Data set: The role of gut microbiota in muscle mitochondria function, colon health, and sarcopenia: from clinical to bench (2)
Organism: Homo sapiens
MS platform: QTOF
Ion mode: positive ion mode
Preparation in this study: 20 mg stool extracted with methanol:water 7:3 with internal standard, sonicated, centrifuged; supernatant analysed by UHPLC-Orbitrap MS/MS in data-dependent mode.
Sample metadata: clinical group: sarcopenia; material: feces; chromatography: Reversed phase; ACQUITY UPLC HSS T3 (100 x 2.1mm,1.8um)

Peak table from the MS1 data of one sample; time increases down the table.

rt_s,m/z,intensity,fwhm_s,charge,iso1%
66,179.964,7.9e2,3,-,-
66,102.128,4.1e2,6,-,-
67,158.118,4.2e2,8,-,-
67,175.108,9.9e2,4,-,-
67,152.071,9.7e2,4,-,-
67,262.128,8.6e2,2,-,-
67,260.160,7.4e2,2,-,-
67,56.050,6.8e2,2,-,-
67,168.065,6.7e2,2,-,-
67,118.068,6.5e2,2,-,-
67,147.044,5.8e2,2,-,-
67,102.055,4.7e2,2,-,-
67,96.044,3.2e2,4,-,-
67,291.174,2.4e2,3,-,-
68,116.070,1.3e3,3,-,-
68,112.050,1.2e3,5,-,-
68,204.135,1.1e3,2,-,-
68,227.139,1.1e3,3,-,-
68,119.050,1.0e3,3,-,-
68,274.140,9.5e2,3,-,-
68,226.082,9.4e2,2,-,-
68,91.055,8.6e2,2,-,-
68,344.180,8.5e2,2,-,-
68,226.110,7.8e2,2,-,-
68,235.120,7.0e2,3,-,-
68,254.103,6.9e2,2,-,-
68,110.035,6.9e2,2,-,-
68,152.056,6.6e2,2,-,-
68,318.119,5.9e2,2,-,-
68,258.144,5.7e2,4,-,-
68,174.113,5.7e2,3,-,-
68,217.118,4.5e2,2,-,-
68,94.041,4.1e2,13,-,-
68,95.049,4.1e2,2,-,-
68,119.035,3.9e2,2,-,-
68,213.124,3.8e2,4,-,-
68,129.104,3.1e2,2,-,-
68,288.199,1.2e3,4,-,-
68,269.160,7.7e2,6,-,-
68,186.077,7.6e2,2,-,-
68,256.128,6.6e2,3,-,-
68,175.001,6.3e2,2,-,-
68,292.150,5.9e2,4,-,-
68,248.063,5.4e2,6,-,-
68,200.103,5.2e2,3,-,-
68,212.140,4.7e2,4,-,-
68,289.140,4.3e2,2,-,-
68,115.076,3.9e2,2,-,-
68,276.155,3.1e2,3,-,-
68,110.072,3.0e2,2,-,-
69,186.124,1.0e3,4,-,-
69,231.083,9.7e2,2,-,-
69,114.067,5.9e2,4,-,-
69,88.040,5.6e2,2,-,-
69,86.061,5.5e2,5,-,-
69,73.011,5.3e2,2,-,-
69,84.045,5.1e2,17,-,-
69,275.124,4.9e2,3,-,-
69,143.120,2.8e2,4,-,-
70,363.126,5.7e2,2,-,-
70,180.101,4.5e2,4,-,-
70,240.087,2.7e2,4,-,-
70,247.129,1.1e3,4,-,-
70,198.075,3.9e2,4,-,-
70,174.964,3.5e2,2,-,-
70,126.022,3.2e2,4,-,-
71,274.013,1.1e3,3,-,-
71,176.092,8.2e2,3,-,-
71,77.039,7.6e2,3,-,-
71,140.069,5.6e2,3,-,-
71,286.139,3.4e2,2,-,-
71,259.049,9.6e2,4,-,-
71,286.069,6.2e2,2,-,-
71,143.071,5.7e2,3,-,-
71,97.065,5.1e2,3,-,-
71,221.095,3.4e2,3,-,-
72,194.081,7.6e2,2,-,-
72,330.122,5.5e2,2,-,-
72,226.116,4.8e2,3,-,-
72,98.060,3.8e2,5,-,-
72,252.051,3.5e2,4,-,-
72,181.017,3.5e2,2,-,-
72,199.028,3.1e2,3,-,-
72,305.056,1.2e3,4,-,-
72,176.065,9.7e2,5,-,-
72,214.093,7.0e2,4,-,-
72,379.157,5.9e2,2,-,-
72,246.042,5.8e2,4,-,-
72,233.044,5.4e2,5,-,-
72,268.023,5.0e2,4,-,-
72,154.085,4.8e2,5,-,-
72,376.129,4.6e2,2,-,-
72,143.090,4.3e2,4,-,-
72,399.113,4.0e2,2,-,-
72,323.048,3.5e2,5,-,-
73,308.084,5.9e2,6,-,-
73,124.076,3.8e2,3,-,-
73,292.101,8.4e2,4,-,-
73,151.123,4.0e2,5,-,-
74,114.056,6.9e2,5,-,-
74,96.081,5.3e2,4,-,-
74,267.111,5.3e2,3,-,-
74,288.075,5.1e2,4,-,-
74,582.164,6.9e2,2,-,-
74,221.027,4.3e2,3,-,-
74,221.092,3.7e2,4,-,-
75,235.992,8.5e2,4,-,-
75,239.022,7.8e2,6,-,-
75,283.057,4.7e2,2,-,-
75,167.023,3.9e2,3,-,-
75,202.032,3.8e2,3,-,-
75,275.007,3.5e2,2,-,-
75,91.015,3.4e2,3,-,-
75,234.994,8.6e2,4,-,-
75,231.967,8.2e2,4,-,-
75,279.032,8.0e2,3,-,-
75,261.144,6.4e2,8,-,-
75,113.995,4.8e2,2,-,-
75,217.002,4.0e2,3,-,-
75,138.970,3.8e2,2,-,-
76,149.046,3.8e2,4,-,-
76,198.007,3.7e2,3,-,-
76,178.090,3.4e2,3,-,-
76,110.975,6.3e2,5,-,-
76,196.097,5.1e2,10,-,-
76,162.999,3.6e2,2,-,-
77,247.048,6.5e2,3,-,-
77,226.070,3.2e2,2,-,-
77,65.994,2.3e2,7,-,-
77,185.997,1.1e3,3,-,-
77,307.044,9.4e2,4,-,-
77,173.066,6.6e2,3,-,-
77,209.129,4.1e2,7,-,-
77,246.038,3.9e2,3,-,-
77,267.057,3.9e2,2,-,-
77,269.112,3.1e2,3,-,-
78,56.966,5.4e2,34,-,-
78,239.103,4.6e2,4,-,-
78,82.015,4.5e2,4,-,-
78,192.018,4.4e2,3,-,-
78,178.985,4.3e2,13,-,-
78,204.008,4.2e2,2,-,-
78,73.065,3.7e2,2,-,-
78,283.165,5.4e2,9,-,-
79,74.060,8.2e2,3,-,-
79,203.022,5.0e2,7,-,-
79,225.121,2.4e2,5,-,-
79,153.979,2.3e2,5,-,-
79,284.098,9.7e2,4,-,-
80,189.124,5.4e2,12,-,-
80,139.095,3.0e2,5,-,-
80,212.094,9.9e2,4,-,-
80,270.094,8.6e2,5,-,-
80,275.109,5.4e2,3,-,-
80,195.076,5.2e2,4,-,-
80,385.196,4.2e2,3,-,-
80,239.025,4.2e2,9,-,-
80,167.056,4.0e2,3,-,-
80,85.029,3.1e2,6,-,-
80,194.962,3.0e2,2,-,-
80,253.119,2.5e2,5,-,-
81,98.962,4.6e2,6,-,-
81,258.993,4.6e2,12,-,-
81,177.993,4.4e2,16,-,-
81,136.930,4.2e2,8,-,-
81,264.143,3.1e2,3,-,-
81,144.102,7.5e2,13,-,-
81,160.097,5.8e2,3,-,-
81,252.084,4.9e2,6,-,-
82,146.117,8.7e2,15,-,-
82,145.134,6.0e2,12,-,-
82,128.107,4.1e2,8,-,-
82,141.065,3.9e2,6,-,-
82,114.092,3.0e2,4,-,-
82,114.067,5.4e2,11,-,-
82,198.087,4.7e2,5,-,-
82,131.118,3.4e2,7,-,-
82,283.129,2.9e2,4,-,-
83,53.020,6.5e2,32,-,-
83,142.123,5.3e2,4,-,-
83,111.984,3.3e2,7,-,-
83,210.135,4.2e2,9,-,-
83,229.118,4.2e2,4,-,-
84,150.092,8.5e2,10,-,-
84,126.066,4.7e2,3,-,-
84,290.170,1.0e3,6,-,-
84,210.076,9.2e2,4,-,-
84,80.050,5.2e2,3,-,-
84,173.043,4.3e2,2,-,-
84,166.135,3.7e2,9,-,-
85,218.157,4.7e2,7,-,-
86,209.129,3.1e2,6,-,-
86,150.055,2.6e2,4,-,-
86,168.064,6.1e2,5,-,-
86,268.202,4.7e2,5,-,-
86,160.107,3.0e2,6,-,-
87,302.161,3.9e2,2,-,-
87,146.081,3.6e2,3,-,-
87,259.201,3.1e2,3,-,-
88,404.192,4.1e2,3,-,-
